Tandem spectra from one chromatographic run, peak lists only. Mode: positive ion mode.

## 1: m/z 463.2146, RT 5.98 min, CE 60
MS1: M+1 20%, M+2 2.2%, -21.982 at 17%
      m/z   rel_int
===================
  463.216       100
   51.468         3
   51.466         2
  115.803         2
  331.172         1
  137.060         1

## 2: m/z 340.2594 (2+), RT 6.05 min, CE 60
      m/z   rel_int
===================
  114.091       100
   96.081        20
   69.070        14
  548.417        12
   79.054        10
  435.334        10

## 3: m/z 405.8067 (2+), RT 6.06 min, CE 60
      m/z   rel_int
===================
  114.091       100
   96.081        19
   69.070        15
   79.054        11
  209.165         7
  113.107         6
  228.160         6
  566.428         5

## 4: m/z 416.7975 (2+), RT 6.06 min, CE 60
      m/z   rel_int
===================
  114.091       100
  408.285        26
  416.798        26
  351.743        25
   96.081        18
   69.070        18
   79.054        17
  360.256        14
  295.201         8
  606.421         8

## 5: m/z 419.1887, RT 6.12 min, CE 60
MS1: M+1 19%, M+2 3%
      m/z   rel_int
===================
  419.189       100
  244.982         1

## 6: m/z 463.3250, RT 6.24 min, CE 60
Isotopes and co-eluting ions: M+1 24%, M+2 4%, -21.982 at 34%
      m/z   rel_int
===================
  463.326       100
   51.481         3
   51.478         2
  115.830         2

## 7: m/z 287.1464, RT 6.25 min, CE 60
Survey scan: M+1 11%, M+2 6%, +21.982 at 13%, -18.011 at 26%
      m/z   rel_int
===================
  287.147       100
   84.960        10
  105.004         9
   79.054         7
   93.070         7
   95.085         6
   67.054         5
   86.993         5
  273.035         5
  147.044         4

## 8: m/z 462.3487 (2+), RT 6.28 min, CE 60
      m/z   rel_int
===================
  114.092       100
   96.081        21
   69.070        14
   79.054        10
  209.165         9
  228.160         8
  113.107         7
  565.444         5
  227.176         4
  566.429         4

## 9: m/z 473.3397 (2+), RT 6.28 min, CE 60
      m/z   rel_int
===================
  114.091       100
  473.340        48
  408.285        22
  464.828        20
  416.798        19
   96.081        19
   79.054        18
   69.070        15
  464.335        10
  351.743        10

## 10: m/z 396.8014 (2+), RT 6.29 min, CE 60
      m/z   rel_int
===================
  114.091       100
   96.081        21
   69.070        16
  548.418        11
   79.054         9
  435.333         8
  228.160         5
  434.349         4
  661.501         4

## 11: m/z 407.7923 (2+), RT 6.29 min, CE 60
      m/z   rel_int
===================
  407.793       100
  114.092        37
   96.081        19
   69.070        10
  792.598         5
   79.054         5
  228.160         3
  113.107         3
  209.165         2
  227.176         2

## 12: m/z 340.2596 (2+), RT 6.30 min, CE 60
      m/z   rel_int
===================
  114.091       100
   96.081        19
   69.070        13
   79.054        10
  113.107         7
  209.165         7

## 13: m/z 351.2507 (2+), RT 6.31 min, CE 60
      m/z   rel_int
===================
  114.092       100
  588.411        18
   96.081        16
  342.245        13
   69.070        13
  351.249        12
   79.054        10
  285.703         7
  209.165         5
  475.325         5

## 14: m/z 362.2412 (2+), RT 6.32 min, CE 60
      m/z   rel_int
===================
  701.495       100
  362.242        44
  702.498        16
   77.944         4

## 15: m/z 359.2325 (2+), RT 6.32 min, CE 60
      m/z   rel_int
===================
  359.234       100
   96.081        18
   69.070        10
  237.144         5
   56.965         5
  114.091         5
   79.054         4
  293.686         4
  228.139         4
  188.060         4

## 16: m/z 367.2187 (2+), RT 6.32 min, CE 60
      m/z   rel_int
===================
  358.214       100
  367.220        96
  114.092        62
   96.081        61
  301.672        51
   69.070        41
  245.130        33
   79.054        18
  358.716        16
  213.032        13

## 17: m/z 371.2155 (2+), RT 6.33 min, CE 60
      m/z   rel_int
===================
  114.092       100
  362.212        97
   96.081        69
  371.217        53
   69.070        49
  305.670        43
   79.054        21
  249.127        19
  362.714        12
  113.107        11

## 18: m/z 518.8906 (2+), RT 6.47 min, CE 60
      m/z   rel_int
===================
  114.091       100
   96.081        23
  228.160        12
  209.165        11
   79.054        10
  113.107         9
  678.528         6
  227.176         5
  341.243         5
  565.444         5

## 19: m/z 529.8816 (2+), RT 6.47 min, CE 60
      m/z   rel_int
===================
  114.091       100
  529.883        67
  473.340        25
   96.081        23
  521.370        16
   79.054        16
  464.827        15
  520.877        12
  408.285         9
  416.798         9

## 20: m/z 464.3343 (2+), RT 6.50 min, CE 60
      m/z   rel_int
===================
  464.335       100
  114.091        36
   96.081        15
   69.070         9
   79.054         7
  113.107         2
  228.159         2
  832.589         2
  209.165         2
  116.083         2

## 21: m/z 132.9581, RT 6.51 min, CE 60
      m/z   rel_int
===================
  105.003       100
   86.993        48
  119.019        26
  123.014        21
   68.982        15
   56.942        11
   72.937        10
   90.948         8
   91.024         5
  104.963         5

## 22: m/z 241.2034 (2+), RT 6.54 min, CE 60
      m/z   rel_int
===================
   58.065       100
   81.070        26
  342.264        21
  123.117        15
   84.081         6
  241.203         6
   79.054         6
   95.086         5
   67.054         4

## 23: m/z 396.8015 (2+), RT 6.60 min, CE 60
      m/z   rel_int
===================
  114.091       100
   96.081        20
   69.070        13
   79.054         9
  209.165         8
  113.107         7

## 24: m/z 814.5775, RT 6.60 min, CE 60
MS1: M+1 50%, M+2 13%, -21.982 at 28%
      m/z   rel_int
===================
  814.579       100
  796.566         1

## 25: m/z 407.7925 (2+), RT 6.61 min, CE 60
      m/z   rel_int
===================
  114.092       100
  407.792        21
   96.081        17
  398.787        16
   69.070        14
  342.245        14
  701.495        11
   79.054        10
  588.412         6
  587.427         5

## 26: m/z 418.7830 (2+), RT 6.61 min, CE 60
      m/z   rel_int
===================
  418.784       100
  814.579        29
  815.581         6
  114.091         5
  104.695         2
  796.567         2
  153.127         1
   96.081         1

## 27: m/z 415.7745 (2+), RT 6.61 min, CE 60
      m/z   rel_int
===================
  415.776       100
   96.081        17
   69.070         9
  114.091         8
   79.054         4
  188.060         4
  237.143         4
  228.138         3
  293.686         3
  283.134         3

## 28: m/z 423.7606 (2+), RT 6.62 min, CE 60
      m/z   rel_int
===================
  423.762       100
  414.756        95
  114.091        89
   96.081        57
  358.214        41
   69.070        39
  301.672        23
  245.130        20
   79.054        19
  415.258        18

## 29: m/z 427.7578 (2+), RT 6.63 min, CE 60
      m/z   rel_int
===================
  114.091       100
  418.754        78
   96.081        57
  427.759        51
   69.070        37
  362.211        35
   79.054        19
  419.255        16
  305.670        14
  113.107        11

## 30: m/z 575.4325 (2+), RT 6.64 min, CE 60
      m/z   rel_int
===================
  114.091       100
   96.081        25
  228.160        16
  209.165        13
  113.107         9
  341.244         8
  791.613         7
  227.175         7
  678.528         7
  322.249         5

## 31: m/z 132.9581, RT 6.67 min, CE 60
      m/z   rel_int
===================
  105.003       100
   86.993        56
  119.019        26
  123.014        22
   68.982        15
   56.942        12
   72.937         8
   90.948         8
  104.964         5
   59.930         4

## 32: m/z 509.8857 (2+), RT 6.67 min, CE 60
      m/z   rel_int
===================
  114.091       100
   96.081        26
  228.160        12
   79.054        10
  547.434         8
  660.519         8
  209.165         7
  548.419         7
  341.244         6
  113.107         6

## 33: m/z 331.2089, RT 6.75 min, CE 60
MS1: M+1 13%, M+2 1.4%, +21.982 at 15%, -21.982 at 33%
      m/z   rel_int
===================
  331.210       100
  123.081         1
  258.881         1
   95.086         1
  185.004         1
  142.825         1
   84.960         1

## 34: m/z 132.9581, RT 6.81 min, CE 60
      m/z   rel_int
===================
  105.003       100
   86.993        54
  119.019        25
  123.014        23
   68.982        16
   56.942        13
   72.937        11
   90.948         9
   59.930         5
  104.964         5

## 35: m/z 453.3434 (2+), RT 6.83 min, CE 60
      m/z   rel_int
===================
  114.091       100
   96.081        23
   69.070        14
   79.054        10
  209.165        10
  113.107         9
  228.159         5

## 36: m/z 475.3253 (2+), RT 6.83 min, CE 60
      m/z   rel_int
===================
  475.326       100
  927.662        15
  928.665         3
  909.653         1
  114.091         1
  118.830         1

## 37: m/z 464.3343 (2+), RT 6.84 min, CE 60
      m/z   rel_int
===================
  114.092       100
  464.333        27
  455.330        24
   96.081        18
  398.788        16
   69.070        13
   79.054        12
  342.246         8
  701.497         6
  814.579         6

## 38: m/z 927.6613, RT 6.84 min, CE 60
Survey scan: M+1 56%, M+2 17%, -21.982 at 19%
      m/z   rel_int
===================
  927.664       100
  103.068         3
  103.076         3
  909.651         1

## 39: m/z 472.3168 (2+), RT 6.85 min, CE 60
      m/z   rel_int
===================
  472.318       100
   96.081        16
  114.091        12
   69.070         8
   79.054         5
  188.060         4
  237.144         3
  283.133         3
  113.107         3
  228.139         3

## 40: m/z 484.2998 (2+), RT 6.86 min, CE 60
      m/z   rel_int
===================
  114.091       100
  475.296        73
   96.081        53
  484.302        46
  418.754        30
   69.070        29
   79.054        18
  475.798        15
  113.107        12
  362.212        11

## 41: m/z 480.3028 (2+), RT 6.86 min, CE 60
      m/z   rel_int
===================
  480.304       100
  114.091        79
  471.299        71
   96.081        47
  414.756        30
   69.070        22
   79.054        17
  471.799        16
  245.130        15
  113.107        11

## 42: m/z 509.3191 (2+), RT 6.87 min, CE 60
      m/z   rel_int
===================
  475.326       100
  475.827        22
  927.663        16

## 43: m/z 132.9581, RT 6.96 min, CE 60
      m/z   rel_int
===================
  105.003       100
   86.993        50
  119.019        24
  123.014        21
   68.982        16
   56.942        13
   72.937         9
   90.948         8
   91.024         5
  104.964         5

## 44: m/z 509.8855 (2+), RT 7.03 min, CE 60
      m/z   rel_int
===================
  114.091       100
   96.081        27
  209.165        13
  113.107        10
   79.054        10
  228.160         8
  226.191         5
  341.243         5
  322.249         5

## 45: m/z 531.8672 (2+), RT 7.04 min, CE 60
      m/z   rel_int
===================
  531.868       100
 1040.746        12
 1041.747         3
 1022.737         2
  114.091         1
 1023.734         1
  132.965         1

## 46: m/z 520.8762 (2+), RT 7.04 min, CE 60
      m/z   rel_int
===================
  114.091       100
  520.876        27
  511.872        25
   96.081        21
  455.330        15
   79.054        12
  700.510         8
  398.788         7
  464.335         7
  209.165         7

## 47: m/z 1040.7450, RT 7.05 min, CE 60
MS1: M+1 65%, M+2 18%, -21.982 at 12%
      m/z   rel_int
===================
 1040.747       100
  115.632         4
  115.641         3
  260.182         1
 1022.740         1

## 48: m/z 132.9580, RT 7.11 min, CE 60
      m/z   rel_int
===================
  105.003       100
   86.993        50
  119.019        26
  123.014        23
   68.982        15
   56.942        10
   72.937         9
   90.948         8
  104.964         5
  105.070         4

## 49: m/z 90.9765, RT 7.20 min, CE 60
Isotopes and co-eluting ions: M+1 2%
      m/z   rel_int
===================
   61.029       100
   65.039        73
   59.049        60
   62.982        37
   56.948        31

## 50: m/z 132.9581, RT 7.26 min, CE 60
      m/z   rel_int
===================
  105.003       100
   86.993        51
  119.019        26
  123.014        21
   68.982        15
   56.942        12
   72.937         9
   90.948         9
  104.964         5
   91.024         4

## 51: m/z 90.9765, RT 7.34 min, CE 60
      m/z   rel_int
===================
   61.028       100
   65.039        73
   62.982        58
   59.049        53

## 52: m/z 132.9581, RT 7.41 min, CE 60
      m/z   rel_int
===================
  105.003       100
   86.993        55
  119.019        28
  123.014        21
   68.982        19
   56.942        12
   72.937         9
   90.948         7
  104.964         5
  105.070         5

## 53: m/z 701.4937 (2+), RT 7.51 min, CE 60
      m/z   rel_int
===================
  701.494       100
 1380.001         7
  588.409         6
  814.579         5
 1381.009         2
  175.371         2
  815.579         1
  683.488         1
  796.563         1
  589.412         1

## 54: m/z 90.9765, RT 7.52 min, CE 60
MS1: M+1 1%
      m/z   rel_int
===================
   65.039       100
   61.029        78
   59.049        55
   62.982        30
   73.052        30

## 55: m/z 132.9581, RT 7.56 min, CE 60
      m/z   rel_int
===================
  105.003       100
   86.993        54
  119.019        26
  123.014        20
   68.982        16
   56.942        11
   72.937         9
   90.948         8
   91.024         5
   59.930         5

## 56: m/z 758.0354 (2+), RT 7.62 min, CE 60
      m/z   rel_int
===================
  758.036       100
 1493.080         7
  927.662         5
  814.580         4
  701.494         4
  588.408         4
 1494.092         2
  189.506         1
  909.645         1
  189.569         1

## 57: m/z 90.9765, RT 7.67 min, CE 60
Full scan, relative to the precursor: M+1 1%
      m/z   rel_int
===================
   61.029       100
   59.049        72
   62.982        53
   65.039        52
   90.977        44

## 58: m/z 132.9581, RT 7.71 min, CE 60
      m/z   rel_int
===================
  105.003       100
   86.993        51
  119.019        27
  123.014        22
   68.982        15
   56.942         9
   90.948         8
   72.937         7
   91.024         6
   59.930         4

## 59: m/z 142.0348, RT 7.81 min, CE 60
      m/z   rel_int
===================
  105.003       100
   56.942        62
   86.993        57
  100.024        56
   72.937        49
  128.019        48
  113.964        43
   64.927        32
   90.948        30
  131.974        23

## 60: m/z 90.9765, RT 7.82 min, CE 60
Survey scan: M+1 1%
      m/z   rel_int
===================
   65.039       100
   61.029        96
   62.982        61
   59.050        34

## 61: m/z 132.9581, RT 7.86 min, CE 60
      m/z   rel_int
===================
  105.003       100
   86.993        58
  119.019        28
  123.014        20
   68.982        19
   56.942        13
   72.937         9
   90.948         8
   59.930         6
  104.964         5

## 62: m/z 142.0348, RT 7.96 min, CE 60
      m/z   rel_int
===================
  105.003       100
   56.942        86
  113.964        64
   86.993        61
   72.937        60
  100.024        58
  128.019        43
  131.974        37
   90.948        35
   64.927        29

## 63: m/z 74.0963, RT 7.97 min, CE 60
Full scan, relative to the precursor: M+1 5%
      m/z   rel_int
===================
   74.097       100
   56.050         2

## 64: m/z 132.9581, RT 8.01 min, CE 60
      m/z   rel_int
===================
  105.003       100
   86.993        57
  119.019        26
  123.014        21
   68.982        17
   56.942        14
   72.937        11
   90.948         8
  104.964         5
   91.024         5

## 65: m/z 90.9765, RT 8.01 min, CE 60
      m/z   rel_int
===================
   61.028       100
   65.039        88
   59.049        53
   62.982        33

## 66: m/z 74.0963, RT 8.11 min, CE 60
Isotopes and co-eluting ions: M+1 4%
      m/z   rel_int
===================
   74.097       100
   56.050         2

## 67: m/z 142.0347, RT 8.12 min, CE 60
      m/z   rel_int
===================
  105.003       100
   56.942        79
  100.024        71
   86.993        69
   72.937        57
  113.964        54
  128.019        46
   90.948        36
  131.974        32
   64.927        28

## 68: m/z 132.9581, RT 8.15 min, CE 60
      m/z   rel_int
===================
  105.003       100
   86.993        58
  119.019        29
   68.982        20
  123.014        20
   56.942        15
   90.948        10
   72.937        10
  104.963         6
   91.024         5

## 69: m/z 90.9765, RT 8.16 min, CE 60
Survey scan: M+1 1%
      m/z   rel_int
===================
   65.039       100
   61.028        74
   62.982        48
   59.049        38
   57.934        29

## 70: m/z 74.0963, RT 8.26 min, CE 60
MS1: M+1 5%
      m/z   rel_int
===================
   74.097       100
   56.050         2

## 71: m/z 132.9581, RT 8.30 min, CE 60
      m/z   rel_int
===================
  105.003       100
   86.993        57
  119.019        28
  123.014        20
   68.982        19
   56.942        12
   72.937         8
   90.948         7
  104.963         6
   91.024         5

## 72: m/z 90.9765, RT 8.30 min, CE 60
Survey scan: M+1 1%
      m/z   rel_int
===================
   61.028       100
   65.039        68
   59.049        64
   62.982        47
   87.868        37

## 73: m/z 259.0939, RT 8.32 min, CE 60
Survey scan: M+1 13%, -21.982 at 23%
      m/z   rel_int
===================
   69.070       100
  165.071        76
   84.960        63
  181.160        60
   55.054        53
  111.081        52
   91.055        52
  163.149        49
   56.965        43
  246.054        42

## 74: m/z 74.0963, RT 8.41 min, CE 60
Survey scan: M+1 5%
      m/z   rel_int
===================
   74.097       100
   56.050         1

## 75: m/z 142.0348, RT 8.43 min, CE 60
      m/z   rel_int
===================
  105.003       100
  100.024        57
   86.993        54
   56.942        53
  128.019        40
   72.937        39
  113.964        32
  118.035        21
   90.948        20
  131.974        18

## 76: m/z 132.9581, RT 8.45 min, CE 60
      m/z   rel_int
===================
  105.003       100
   86.993        61
  119.019        29
  123.014        21
   68.982        20
   56.942        13
   72.937         9
   90.948         9
  104.963         6
   91.024         6

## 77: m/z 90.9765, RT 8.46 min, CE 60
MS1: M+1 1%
      m/z   rel_int
===================
   65.039       100
   61.028        86
   62.982        78
   70.931        39

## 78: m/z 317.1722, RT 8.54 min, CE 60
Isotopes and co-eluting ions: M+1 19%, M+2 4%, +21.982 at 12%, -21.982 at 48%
      m/z   rel_int
===================
  317.173       100
   84.960        60
   90.977        42
   56.965        23
  123.081        22
  211.762        20
   59.930        20
   79.054        19
   54.894        17
   55.054        16

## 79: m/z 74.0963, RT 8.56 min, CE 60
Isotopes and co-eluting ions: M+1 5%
      m/z   rel_int
===================
   74.097       100
   56.050         1

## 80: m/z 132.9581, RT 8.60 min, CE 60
      m/z   rel_int
===================
  105.003       100
   86.993        65
  119.019        29
   68.982        23
  123.014        19
   56.942        13
   72.937         9
   90.948         6
   91.024         5
  104.963         4

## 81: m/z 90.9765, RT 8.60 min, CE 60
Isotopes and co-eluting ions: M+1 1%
      m/z   rel_int
===================
   59.049       100
   62.982        86
   65.039        82
   61.029        78

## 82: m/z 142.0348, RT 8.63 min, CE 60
      m/z   rel_int
===================
  105.003       100
   56.942        71
   86.993        52
  113.964        52
  128.019        49
   72.937        48
  100.024        46
  131.975        29
   90.948        27
  118.035        23

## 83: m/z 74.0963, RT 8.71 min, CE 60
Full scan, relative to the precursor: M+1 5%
      m/z   rel_int
===================
   74.097       100
   56.050         1

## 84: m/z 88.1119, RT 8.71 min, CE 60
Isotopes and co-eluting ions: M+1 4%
      m/z   rel_int
===================
   88.112       100
   70.065         6

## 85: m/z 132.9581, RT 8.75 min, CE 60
      m/z   rel_int
===================
  105.003       100
   86.993        65
  119.019        30
   68.982        23
  123.014        20
   56.942        13
   72.937         9
   90.948         8
  104.963         6
   91.024         6

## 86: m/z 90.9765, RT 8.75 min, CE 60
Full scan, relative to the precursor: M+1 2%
      m/z   rel_int
===================
   65.039       100
   61.029        96
   62.982        51
   59.049        26
   77.918        25

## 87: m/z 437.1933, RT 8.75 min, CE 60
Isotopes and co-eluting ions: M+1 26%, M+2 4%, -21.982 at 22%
      m/z   rel_int
===================
  437.194       100
  303.121         2

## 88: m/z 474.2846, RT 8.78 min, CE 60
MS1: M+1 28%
      m/z   rel_int
===================
   60.081       100

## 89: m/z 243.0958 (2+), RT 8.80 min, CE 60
      m/z   rel_int
===================
   56.965       100
  107.086        80
  135.081        55
   91.054        41
   98.976        31
  128.986        19
  169.052        18
  123.039        18
   84.960        17
  114.033        16

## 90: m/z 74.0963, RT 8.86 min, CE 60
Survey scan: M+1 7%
      m/z   rel_int
===================
   74.097       100
   56.050         1

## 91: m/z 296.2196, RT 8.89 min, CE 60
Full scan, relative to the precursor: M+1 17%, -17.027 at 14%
      m/z   rel_int
===================
  296.220       100
   84.960         6
   67.054         5
   55.054         4
  185.083         4
   69.070         4
  264.195         3
  152.120         3
   81.070         3
   95.086         2

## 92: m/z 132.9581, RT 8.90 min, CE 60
      m/z   rel_int
===================
  105.003       100
   86.993        65
  119.019        29
   68.982        19
  123.014        19
   56.942        10
   72.937         9
   90.948         7
   91.024         6
  104.963         4

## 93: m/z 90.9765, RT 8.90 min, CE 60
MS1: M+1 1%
      m/z   rel_int
===================
   65.039       100
   62.982        79
   61.028        66
   59.049        49
   82.966        30
   79.112        30

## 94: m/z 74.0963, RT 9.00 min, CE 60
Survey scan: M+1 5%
      m/z   rel_int
===================
   74.097       100
   56.050         1

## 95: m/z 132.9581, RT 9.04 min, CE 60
      m/z   rel_int
===================
  105.003       100
   86.993        65
  119.019        29
   68.982        22
  123.014        19
   56.942        12
   72.937         9
   90.948         6
  104.963         5
   91.024         4

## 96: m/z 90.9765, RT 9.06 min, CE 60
      m/z   rel_int
===================
   65.039       100
   65.918        58
   61.029        56
   61.972        50
   57.915        47

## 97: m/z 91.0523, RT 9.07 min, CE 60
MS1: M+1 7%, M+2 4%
      m/z   rel_int
===================
   91.054       100
   65.039        13
   67.961        10

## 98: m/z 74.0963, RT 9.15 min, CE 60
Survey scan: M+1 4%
      m/z   rel_int
===================
   74.097       100
   56.050         1

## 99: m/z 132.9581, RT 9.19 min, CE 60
      m/z   rel_int
===================
  105.003       100
   86.993        60
  119.019        28
   68.982        22
  123.014        17
   56.942        12
   72.937         7
   90.948         6
   91.024         6

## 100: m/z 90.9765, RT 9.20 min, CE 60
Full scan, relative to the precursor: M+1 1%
      m/z   rel_int
===================
   65.039       100
   61.029        95
   62.982        90
   59.049        83
   84.093        41
   66.901        34

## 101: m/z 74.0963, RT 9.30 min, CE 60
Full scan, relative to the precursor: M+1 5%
      m/z   rel_int
===================
   74.097       100
   56.050         1

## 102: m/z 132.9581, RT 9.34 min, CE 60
      m/z   rel_int
===================
  105.003       100
   86.993        61
  119.019        32
   68.982        22
  123.014        18
   56.942         9
   72.937         6
   90.948         5
   91.024         5

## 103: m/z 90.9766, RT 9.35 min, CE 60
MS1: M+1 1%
      m/z   rel_int
===================
   65.039       100
   61.028        93
   62.982        90
   59.049        74

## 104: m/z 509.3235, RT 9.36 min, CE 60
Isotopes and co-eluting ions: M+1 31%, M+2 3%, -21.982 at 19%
      m/z   rel_int
===================
  509.325       100
   56.592         3
   56.589         2
  465.333         1
  127.330         1
  123.041         1

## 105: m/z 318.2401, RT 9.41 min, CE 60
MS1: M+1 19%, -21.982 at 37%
      m/z   rel_int
===================
  318.241       100
   91.054         4
  135.957         3
   56.965         2
   88.076         2
  125.998         2
   85.915         1
  116.858         1
   88.952         1
   59.933         1

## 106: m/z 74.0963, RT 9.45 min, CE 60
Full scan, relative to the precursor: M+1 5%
      m/z   rel_int
===================
   74.097       100
   56.050         1

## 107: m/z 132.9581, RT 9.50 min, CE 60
      m/z   rel_int
===================
  105.003       100
   86.993        70
  119.019        28
   68.982        24
  123.014        17
   56.942        10
   72.937         7
   91.024         5
   90.948         5

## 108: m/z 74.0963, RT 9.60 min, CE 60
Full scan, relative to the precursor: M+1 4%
      m/z   rel_int
===================
   74.097       100
   56.050         1

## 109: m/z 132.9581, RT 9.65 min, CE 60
      m/z   rel_int
===================
  105.003       100
   86.993        65
  119.019        33
   68.982        23
  123.014        18
   56.942         6
   91.024         5
   90.948         4
   72.937         4

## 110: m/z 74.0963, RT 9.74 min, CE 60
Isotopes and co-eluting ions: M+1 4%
      m/z   rel_int
===================
   74.097       100
   56.050         1

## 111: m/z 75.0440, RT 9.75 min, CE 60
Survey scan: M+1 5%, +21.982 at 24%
      m/z   rel_int
===================
   75.044       100
   58.029         1
   56.984         1

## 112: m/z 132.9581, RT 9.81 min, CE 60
      m/z   rel_int
===================
  105.003       100
   86.993        64
  119.019        30
   68.982        24
  123.014        17
   56.942         6
   91.024         6
   72.937         4

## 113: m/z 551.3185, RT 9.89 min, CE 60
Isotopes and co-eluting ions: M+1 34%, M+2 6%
      m/z   rel_int
===================
  551.320       100
  137.828         2
  141.016         1
  111.042         1
  229.069         1
  170.056         1
   83.010         1
  127.037         1

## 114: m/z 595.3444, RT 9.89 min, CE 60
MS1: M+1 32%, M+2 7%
      m/z   rel_int
===================
  595.346       100
  148.835         2
  111.042         1
  185.042         1
   83.010         1
  317.210         1
  126.029         1
  141.016         1
  171.063         1
  155.068         1

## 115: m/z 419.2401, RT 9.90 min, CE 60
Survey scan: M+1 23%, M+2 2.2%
      m/z   rel_int
===================
  419.240       100
  361.234         2
   56.965         1
   90.977         1
   96.990         1
  149.023         1
  307.115         1
   84.959         1
  275.820         1
  244.911         1

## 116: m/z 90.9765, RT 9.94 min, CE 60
      m/z   rel_int
===================
   65.039       100
   59.049        89
   62.982        69
   61.029        50

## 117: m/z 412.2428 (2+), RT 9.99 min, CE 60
      m/z   rel_int
===================
  801.498       100
  412.243        48
  802.500        15
  111.042         4

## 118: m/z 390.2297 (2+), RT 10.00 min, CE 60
      m/z   rel_int
===================
  757.472       100
  758.475        12
  390.230         9
  155.068         5
  111.042         5

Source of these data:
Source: Cormus domestica
MS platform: Thermo Q Exactive Orbitrap
Sample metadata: method: positive mode, data-dependent top5 MS2; time: T1 (harvest ripening stage 1); extract: ethanol:water 4:1; material: fruit; chromatography: Reversed phase; ACQUITY UPLC BEH C18 (100 x 2.1mm,1.7um)
Dataset: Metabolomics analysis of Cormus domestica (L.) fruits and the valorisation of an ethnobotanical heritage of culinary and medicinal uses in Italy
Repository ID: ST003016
